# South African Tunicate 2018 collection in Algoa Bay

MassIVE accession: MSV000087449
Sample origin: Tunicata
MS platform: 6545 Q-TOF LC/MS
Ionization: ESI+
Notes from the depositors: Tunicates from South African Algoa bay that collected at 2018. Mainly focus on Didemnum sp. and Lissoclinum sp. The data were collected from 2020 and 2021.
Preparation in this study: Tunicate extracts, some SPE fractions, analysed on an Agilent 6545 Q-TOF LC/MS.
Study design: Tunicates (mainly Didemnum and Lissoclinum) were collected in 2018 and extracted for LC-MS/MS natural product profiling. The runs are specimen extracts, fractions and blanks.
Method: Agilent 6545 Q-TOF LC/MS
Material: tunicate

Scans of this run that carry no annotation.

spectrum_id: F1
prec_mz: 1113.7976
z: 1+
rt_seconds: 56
moz: [86.0947, 89.0597, 107.0692, 109.0996, 133.0876, 177.1108, 184.0721, 263.1480, 269.2435, 324.1583, 415.2539, 516.2888, 547.3293, 623.3467, 775.2875, 808.4346, 942.4850, 965.3323, 1036.3311, 1080.3116, 1082.5281, 1113.7961]
abundance: [177, 467, 76, 148, 174, 100, 123, 89, 144, 153, 135, 130, 87, 105, 77, 84, 75, 94, 91, 89, 98, 999]

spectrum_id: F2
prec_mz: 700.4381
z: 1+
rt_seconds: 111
moz: [73.0645, 104.1055, 129.0526, 163.1131, 177.1103, 184.0733, 185.0738, 221.0793, 222.0851, 251.1634, 353.2172, 397.2827, 449.2919, 512.3687, 568.3013, 643.3200, 644.2626, 645.2871, 669.3570, 682.4273, 683.4289, 700.4380]
abundance: [108, 84, 112, 44, 93, 999, 66, 73, 80, 46, 60, 65, 71, 135, 58, 69, 46, 55, 50, 169, 129, 691]

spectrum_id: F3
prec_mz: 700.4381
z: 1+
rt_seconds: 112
moz: [89.0577, 155.0838, 169.0664, 177.1108, 184.0719, 272.9816, 311.1277, 313.2707, 327.1996, 377.1341, 397.2408, 485.1832, 491.2948, 513.3708, 517.2469, 519.3058, 591.3538, 641.3790, 667.4005, 682.4280, 683.4354, 700.4357]
abundance: [94, 76, 100, 128, 999, 157, 87, 119, 72, 64, 153, 76, 96, 87, 152, 101, 111, 59, 117, 145, 100, 448]

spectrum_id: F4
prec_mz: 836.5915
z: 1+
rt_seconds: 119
moz: [86.0943, 89.0592, 133.0888, 184.0717, 219.1213, 266.1653, 358.3047, 511.1316, 634.3160, 636.4002, 680.4161, 724.2168, 756.0191, 778.3190, 781.3558, 796.4957, 801.4166, 803.4042, 805.4544, 819.5188, 829.4185, 836.5921]
abundance: [179, 303, 94, 299, 159, 184, 115, 110, 221, 96, 167, 148, 274, 108, 118, 111, 101, 102, 93, 112, 313, 999]

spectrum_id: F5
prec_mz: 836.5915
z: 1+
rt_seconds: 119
moz: [87.0426, 89.0600, 97.0647, 124.9989, 133.0854, 146.9787, 177.1126, 184.0724, 185.0747, 228.0332, 238.0830, 240.0980, 296.0230, 313.2706, 444.0862, 488.2273, 509.3038, 595.2477, 601.3234, 619.3855, 701.3503, 728.4523]
abundance: [177, 778, 192, 89, 907, 93, 79, 999, 185, 107, 79, 127, 89, 83, 130, 117, 90, 94, 113, 81, 122, 78]

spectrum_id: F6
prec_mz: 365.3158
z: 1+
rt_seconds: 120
moz: [84.0788, 86.0974, 109.0775, 123.0893, 124.0985, 129.0695, 129.1172, 131.0876, 138.1142, 142.0787, 155.0792, 157.0983, 163.1106, 165.1270, 168.0888, 182.1064, 184.0728, 255.9930, 365.3176]
abundance: [42, 240, 44, 339, 173, 275, 11, 129, 182, 243, 137, 92, 139, 55, 311, 61, 69, 68, 999]

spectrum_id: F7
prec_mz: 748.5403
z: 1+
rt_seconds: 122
moz: [89.0601, 133.0858, 173.0968, 175.0950, 177.1115, 184.0728, 186.0729, 221.1368, 273.2396, 378.1930, 440.0959, 441.2630, 547.3306, 580.7960, 591.3580, 592.3619, 689.3735, 722.8808, 723.3212, 731.5215, 733.4801, 748.5441]
abundance: [450, 704, 135, 66, 226, 757, 67, 169, 112, 70, 84, 110, 76, 95, 520, 259, 61, 90, 110, 63, 83, 999]

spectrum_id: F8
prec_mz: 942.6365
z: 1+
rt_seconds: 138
moz: [86.0947, 87.0430, 89.0595, 133.0870, 161.1181, 203.1226, 221.1353, 311.1996, 534.3130, 605.3513, 687.4501, 775.5195, 862.4566, 896.1693, 900.5436, 906.5094, 908.4865, 918.3513, 922.3817, 925.5989, 936.7322, 942.6338]
abundance: [130, 340, 134, 87, 79, 190, 186, 124, 106, 79, 68, 152, 105, 133, 112, 83, 108, 73, 110, 130, 77, 999]

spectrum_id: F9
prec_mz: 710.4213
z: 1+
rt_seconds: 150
moz: [184.0727, 185.0744, 254.1110, 270.2744, 293.1919, 311.1092, 409.1949, 425.1777, 491.7200, 496.3801, 515.3044, 518.3785, 565.2563, 602.3550, 623.2838, 645.7736, 666.2410, 691.4752, 692.4190, 693.3427, 693.4139, 710.4225]
abundance: [999, 358, 170, 71, 193, 50, 77, 120, 89, 155, 64, 46, 56, 107, 96, 70, 57, 130, 267, 98, 459, 830]

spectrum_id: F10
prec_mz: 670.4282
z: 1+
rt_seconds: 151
moz: [86.0961, 97.0512, 184.0727, 185.0755, 185.0930, 387.3927, 482.3634, 652.4142, 653.4173, 654.4232, 670.4287]
abundance: [47, 37, 999, 123, 48, 35, 139, 184, 143, 31, 625]

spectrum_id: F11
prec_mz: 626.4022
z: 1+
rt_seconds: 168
moz: [57.0322, 86.0942, 124.9986, 184.0724, 185.0642, 207.1093, 223.1093, 303.0107, 405.1765, 453.7946, 479.2159, 567.2635, 569.2930, 594.3348, 626.4016]
abundance: [60, 49, 46, 999, 34, 75, 39, 45, 45, 67, 67, 33, 45, 75, 965]

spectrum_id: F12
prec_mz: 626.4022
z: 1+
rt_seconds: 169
moz: [104.1062, 124.9997, 184.0729, 185.0744, 265.1661, 340.2128, 450.3547, 626.4016]
abundance: [44, 41, 999, 59, 33, 39, 45, 691]
